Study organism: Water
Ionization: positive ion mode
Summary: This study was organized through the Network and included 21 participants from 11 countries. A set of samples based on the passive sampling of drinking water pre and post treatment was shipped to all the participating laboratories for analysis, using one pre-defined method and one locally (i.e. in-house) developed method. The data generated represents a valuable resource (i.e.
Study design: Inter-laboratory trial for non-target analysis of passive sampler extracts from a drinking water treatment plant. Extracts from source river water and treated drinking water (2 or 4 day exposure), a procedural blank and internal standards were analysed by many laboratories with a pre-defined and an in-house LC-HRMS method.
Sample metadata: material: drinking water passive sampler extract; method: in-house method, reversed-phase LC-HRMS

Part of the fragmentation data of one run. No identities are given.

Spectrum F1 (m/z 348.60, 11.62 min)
strong (>30%): 335.174 335.166 335.158 335.153
medium (5-30%): 346.178 346.168 346.163 346.157 344.180 344.152 341.145 339.105 336.187 336.164 336.141 335.127 334.141 334.128 333.172 333.023 332.206 332.196 327.086 327.078 317.106 255.094 205.090 204.104 204.100 164.069 162.092 150.090 139.074 124.071 110.057 84.043

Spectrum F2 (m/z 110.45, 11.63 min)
strong (>30%): 81.936 72.936 58.064 55.934
medium (5-30%): 97.063 79.053 77.039 59.929 59.071 57.934 56.941 53.037 51.024 51.021
weak (<5%): 100.941 99.087 99.084 97.970 97.967 97.069 91.052 80.048 80.046 74.936 71.929 71.926 70.943 70.940 70.063 67.934 65.038 62.928 60.984 55.052 53.937 50.014

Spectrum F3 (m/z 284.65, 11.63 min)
strong (>30%): 160.059 132.065
medium (5-30%): 282.227 282.217 162.090 134.060 133.064 124.073 114.058 114.054 102.052 88.041 88.037 86.062 86.058 86.055 86.053 74.058 60.043 56.050
weak (<5%): 259.141 215.101 173.093 161.069 161.064 161.060 161.057 145.098 145.094 134.097 134.094 133.067 102.055 91.054 60.045 56.047

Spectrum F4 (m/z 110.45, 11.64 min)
strong (>30%): 81.937 72.937 58.064 55.934
medium (5-30%): 99.086 97.064 80.048 79.053 79.051 77.037 71.929 67.934 65.038 60.986 60.984 59.929 59.072 57.934 56.941 55.053 53.038 51.022
weak (<5%): 98.082 98.078 97.070 91.052 79.940 70.066 70.063 67.054 65.036 62.929 62.927 59.926 59.067 53.938

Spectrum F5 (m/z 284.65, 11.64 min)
strong (>30%): 160.059 132.063
medium (5-30%): 161.062 133.069 114.057 114.054 102.054 88.037 86.058 74.059 74.056 56.047
weak (<5%): 282.229 282.220 282.215 178.082 174.090 173.095 161.066 161.058 149.024 148.072 145.101 136.072 134.094 124.078 124.074 122.058 119.089 117.067 110.059 110.056 102.051 98.059 86.064 60.044

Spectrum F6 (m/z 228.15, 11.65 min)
strong (>30%): 224.127 212.087 178.082 177.055 177.052 170.059 170.055 169.048 165.053 155.033 155.030 153.052 146.060 141.052 141.049 133.062 125.060 125.057 124.076 121.062 119.082 118.064 115.053 110.057 107.049 107.046 105.068 98.060 93.068 91.052 79.054 77.038 72.080 56.050 56.047 55.054

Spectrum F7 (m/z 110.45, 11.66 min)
strong (>30%): 99.086 81.936 72.936 59.072 58.064 55.934
medium (5-30%): 98.077 97.071 97.064 84.063 84.060 83.058 83.055 82.051 82.049 80.048 77.037 71.931 71.927 70.063 67.934 60.985 59.929 57.934 57.052 56.941 56.047 56.045 55.053 53.038 51.024 51.022
weak (<5%): 91.055 65.038 62.928 55.039

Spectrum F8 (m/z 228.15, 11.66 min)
strong (>30%): 178.082 170.055 165.054 153.057 153.054 146.058 144.078 125.060 125.055 124.074 124.071 124.068 121.065 121.061 119.086 118.064 115.053 115.050 111.046 110.059 107.047 105.069 96.042 93.070 91.052 86.059 79.055 79.051 77.038 70.064 58.064 56.048 55.054 55.052
medium (5-30%): 140.069 55.016

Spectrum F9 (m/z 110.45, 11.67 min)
strong (>30%): 99.086 81.936 72.936 58.064 55.934
medium (5-30%): 100.090 98.077 97.071 84.061 83.056 82.051 82.049 77.037 59.072 59.068 57.934 57.052 56.941 56.046 55.038 51.021
weak (<5%): 97.062 80.049 80.046 79.054 71.927 70.063 67.934 67.932 67.054 65.037 60.985 59.929 59.066 55.051 53.038

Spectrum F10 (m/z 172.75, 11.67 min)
strong (>30%): 99.086
medium (5-30%): 145.081 145.077 135.040 118.063 107.046 100.089 98.077 97.967 97.077 97.071 91.052 86.094 84.064 84.061 83.055 82.049 77.037 72.935 58.063 58.060 57.054 57.049 56.940 56.046 55.038
weak (<5%): 115.051 112.076 112.073 100.085 86.097 79.051 69.069 67.052 59.069 59.067

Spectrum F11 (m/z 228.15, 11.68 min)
strong (>30%): 165.049 163.073 146.058 130.062 124.074 121.064 120.077 119.084 119.046 118.067 118.063 117.070 117.067 115.053 110.056 109.061 107.044 105.067 103.050 98.059 96.042 93.072 93.069 93.066 91.052 86.059 84.042 83.046 79.053 77.038 77.036 70.063 58.063 55.052 55.017 55.015

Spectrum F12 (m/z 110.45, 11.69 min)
strong (>30%): 99.086
medium (5-30%): 98.078 97.071 83.056 82.050 81.936 72.936 59.071 59.068 58.064 57.934 57.052 56.940 56.046 55.933 55.039
weak (<5%): 100.089 97.965 91.054 84.061 80.049 80.047 79.053 77.037 71.929 70.063 67.933 65.038 62.928 60.985 59.929 55.052 55.041 53.937 53.038 51.022

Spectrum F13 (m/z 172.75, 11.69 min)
strong (>30%): 99.086
medium (5-30%): 145.077 135.042 100.089 98.077 97.071 84.063 83.055 82.053 82.049 59.067 58.060 57.052 56.045 55.040
weak (<5%): 162.113 135.047 118.066 118.063 115.053 107.049 107.046 105.067 97.968 91.054 91.051 86.096 86.093 84.060 79.054 77.037 72.936 67.054 58.063 56.940 55.044

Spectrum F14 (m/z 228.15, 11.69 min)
strong (>30%): 165.056 165.053 147.078 146.060 146.055 138.056 134.093 124.073 122.058 121.065 121.061 119.082 119.047 118.064 118.061 117.069 115.054 110.059 109.063 107.082 107.047 105.070 105.067 96.044 93.069 93.066 91.054 86.060 86.058 83.048 79.054 79.051 77.037 70.063 55.054 55.052

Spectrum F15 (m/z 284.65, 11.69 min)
strong (>30%): 160.059 132.065
medium (5-30%): 282.222 179.114 161.060 159.075 150.086 134.094 133.069 133.064 114.057 114.052 105.067 102.055 102.052 88.038 88.036 86.059 74.056 60.044 60.041 56.048
weak (<5%): 276.156 261.123 200.867 190.081 175.075 149.061 138.052 136.078 136.072 124.074 115.054 108.080 91.050 70.064

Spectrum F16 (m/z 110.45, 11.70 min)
strong (>30%): 99.086
medium (5-30%): 98.078 97.073 83.055 82.050 81.937 72.936 59.071 59.069 58.064 57.054 56.046 55.934
weak (<5%): 100.090 100.088 100.082 84.063 80.048 77.037 71.930 71.927 70.063 67.934 65.038 62.929 60.985 59.930 57.934 56.940 55.039 53.038 51.022

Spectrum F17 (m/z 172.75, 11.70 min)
strong (>30%): 99.086
medium (5-30%): 145.079 100.089 98.078 97.071 84.063 83.055 82.050 57.052 56.046 55.039
weak (<5%): 162.115 162.111 146.084 146.080 146.077 135.042 118.063 115.054 115.051 107.050 107.046 103.056 100.092 97.968 91.051 86.094 79.053 77.040 77.037 72.936 67.054 59.067 58.062 58.059 56.941

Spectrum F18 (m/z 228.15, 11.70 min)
strong (>30%): 149.058 148.074 146.058 140.069 137.081 136.072 134.091 134.088 130.062 124.073 122.059 121.062 119.086 119.082 118.064 118.060 111.044 111.041 110.059 110.056 108.078 107.049 105.068 98.060 96.045 93.070 93.068 91.053 86.059 83.050 82.064 79.053 77.037 70.063 58.065 55.052

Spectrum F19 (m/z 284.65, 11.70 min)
strong (>30%): 160.057 132.063
medium (5-30%): 282.224 282.217 205.134 161.060 136.072 114.054 102.052 88.040 88.037 86.062 86.058 74.059 60.043 56.051 56.048
weak (<5%): 233.128 217.094 205.128 172.077 164.107 161.066 152.067 134.091 133.067 133.062 120.079 119.086 115.054 110.059 105.067 104.067 102.056 93.068 60.045

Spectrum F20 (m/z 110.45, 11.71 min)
strong (>30%): 99.086
medium (5-30%): 98.078 97.073 84.063 83.056 82.050 81.937 72.936 59.071 59.069 58.063 57.052 56.046 55.933 55.039
weak (<5%): 100.092 100.089 80.048 79.053 77.037 71.927 59.929 57.935 57.933 56.941 51.024 51.022

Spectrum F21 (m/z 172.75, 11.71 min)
strong (>30%): 99.086
medium (5-30%): 145.079 98.078 97.071 84.061 83.056 82.050 59.067 58.060 57.053 56.046 55.041 55.039
weak (<5%): 162.115 162.111 146.083 146.080 135.042 135.039 118.061 115.078 115.051 107.049 103.057 100.090 100.088 97.965 91.054 91.051 86.094 79.054 77.038 60.062 56.942

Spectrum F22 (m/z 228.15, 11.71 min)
strong (>30%): 188.071 178.123 165.054 165.051 146.060 144.078 130.064 130.061 124.079 124.076 124.071 122.061 122.056 121.064 120.077 119.085 118.063 117.069 117.066 115.054 115.050 111.043 110.057 107.046 105.067 103.052 93.070 93.068 91.054 86.058 82.063 79.054 79.051 77.038 70.064 55.053

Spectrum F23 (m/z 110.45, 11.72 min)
strong (>30%): 99.086
medium (5-30%): 98.078 97.073 83.056 82.050 81.937 72.936 59.069 58.063 57.052 56.046 55.934 55.040
weak (<5%): 100.088 84.061 80.049 77.038 77.036 59.064 57.934 56.941 51.023

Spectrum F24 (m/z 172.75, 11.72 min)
strong (>30%): 99.086
medium (5-30%): 145.079 98.078 97.071 84.063 83.056 82.050 57.052 56.046 55.040
weak (<5%): 162.117 162.111 146.083 146.078 135.044 135.040 127.068 115.081 107.049 107.046 103.057 100.089 97.968 91.052 60.062 59.067 58.061 56.941 55.045

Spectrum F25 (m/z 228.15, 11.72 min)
strong (>30%): 224.129 165.056 155.066 146.060 146.056 136.075 134.094 131.086 130.062 124.076 124.071 122.062 122.059 121.062 119.084 119.046 118.066 115.053 111.042 110.062 110.057 107.085 107.047 105.068 98.057 93.069 91.052 86.059 83.050 82.067 82.063 79.053 79.050 77.037 70.062 55.052

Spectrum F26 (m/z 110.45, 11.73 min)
strong (>30%): 99.086
medium (5-30%): 98.078 97.071 84.061 83.056 82.050 81.936 72.936 59.068 58.063 57.054 56.046 55.934 55.039
weak (<5%): 100.089 77.037 57.934 56.941

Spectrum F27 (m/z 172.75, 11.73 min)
strong (>30%): 99.086
medium (5-30%): 145.079 98.078 97.071 84.061 83.056 82.050 59.068 58.059 57.052 56.045 55.039
weak (<5%): 162.113 146.082 146.078 135.042 115.080 107.049 103.057 100.090 91.052 77.037 68.011 60.061 56.940

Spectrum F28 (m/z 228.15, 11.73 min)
strong (>30%): 165.051 147.076 146.056 137.061 124.076 122.056 121.067 121.064 121.061 120.056 118.063 117.069 115.051 111.044 110.060 110.056 107.081 107.049 107.046 105.068 98.060 98.057 93.072 93.069 91.054 86.058 83.049 82.064 79.053 77.036 70.063 69.033 58.063 56.047 55.054 55.052

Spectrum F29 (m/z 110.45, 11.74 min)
strong (>30%): 99.087 98.078
medium (5-30%): 97.071 84.061 83.056 82.050 81.937 59.070 58.063 57.052 56.046 55.934 55.040
weak (<5%): 100.089 80.047 77.037 72.936 71.929 57.933 56.941

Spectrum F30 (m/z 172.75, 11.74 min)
strong (>30%): 99.086
medium (5-30%): 145.079 98.078 97.071 84.063 83.055 82.050 59.067 57.052 56.045 55.040
weak (<5%): 162.113 146.080 142.058 135.042 127.070 115.080 107.049 107.046 103.057 100.089 60.062 58.059

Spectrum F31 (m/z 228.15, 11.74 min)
strong (>30%): 224.125 163.073 148.077 147.078 146.056 136.075 136.072 128.064 124.073 121.064 119.086 119.081 119.046 118.061 113.961 110.059 109.064 108.080 107.047 105.068 105.065 98.059 93.068 91.057 91.054 86.059 83.049 82.064 79.055 79.053 79.050 77.037 70.066 67.054 58.063 55.052

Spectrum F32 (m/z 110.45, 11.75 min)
strong (>30%): 99.087 98.078
medium (5-30%): 97.071 84.063 83.056 82.050 81.938 81.936 72.936 59.069 58.063 57.054 56.046 55.934 55.040
weak (<5%): 100.090 77.039 57.934 56.941

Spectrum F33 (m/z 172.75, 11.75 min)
strong (>30%): 99.086 98.078
medium (5-30%): 162.111 145.079 100.090 100.088 97.071 84.063 83.056 82.050 59.068 58.060 57.052 56.046 55.040
weak (<5%): 146.082 142.058 142.055 135.042 127.067 115.081 107.047 103.056 91.053 71.067 60.064 56.941

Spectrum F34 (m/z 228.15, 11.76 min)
strong (>30%): 173.080 155.070 155.065 150.091 147.080 146.058 136.075 136.072 130.062 124.073 121.061 119.081 118.066 115.053 111.044 110.059 110.056 109.066 108.080 107.085 107.049 105.068 98.061 98.057 93.072 93.069 93.066 91.054 91.051 84.042 83.048 79.056 79.053 77.036 69.033 55.052

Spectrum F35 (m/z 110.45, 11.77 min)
strong (>30%): 99.087 98.078
medium (5-30%): 97.071 84.061 83.056 82.050 81.937 59.069 58.064 58.062 57.052 56.046 55.934 55.040
weak (<5%): 100.089 77.037 72.936 57.933 56.941

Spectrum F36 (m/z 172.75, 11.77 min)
strong (>30%): 99.087 98.078
medium (5-30%): 145.079 97.071 84.063 83.056 82.050 59.068 58.059 57.052 56.046 55.040
weak (<5%): 162.115 162.111 146.080 135.044 135.040 127.068 115.080 107.049 103.056 100.093 100.089 91.053 60.062

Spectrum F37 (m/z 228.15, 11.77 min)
strong (>30%): 165.051 146.056 136.072 131.081 128.059 124.079 124.073 123.085 121.062 121.059 120.054 119.086 118.061 117.066 115.051 111.042 110.058 107.049 107.046 105.068 105.065 98.059 98.056 93.072 93.066 91.057 91.053 84.042 83.048 79.056 79.054 79.051 77.037 58.064 55.054 55.052

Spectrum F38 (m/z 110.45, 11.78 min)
strong (>30%): 99.087 98.078
medium (5-30%): 97.071 84.063 83.057 82.050 81.937 72.936 59.069 58.063 57.054 56.046 55.934 55.040
weak (<5%): 100.088 77.036 59.930 57.935 56.941

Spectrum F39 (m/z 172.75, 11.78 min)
strong (>30%): 99.086
medium (5-30%): 145.079 100.089 98.078 97.073 84.061 83.057 82.050 59.067 58.060 57.052 56.046 55.040
weak (<5%): 162.115 146.084 146.080 146.077 135.044 135.039 115.078 107.047 103.059 103.056 91.054 84.056 60.062 55.044

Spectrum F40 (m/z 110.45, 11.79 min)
strong (>30%): 99.086 98.078
medium (5-30%): 97.071 84.061 83.057 82.050 81.936 72.936 59.069 58.062 57.052 56.045 55.934 55.039
weak (<5%): 100.090 100.088 80.047 77.037 59.929 57.934 56.941
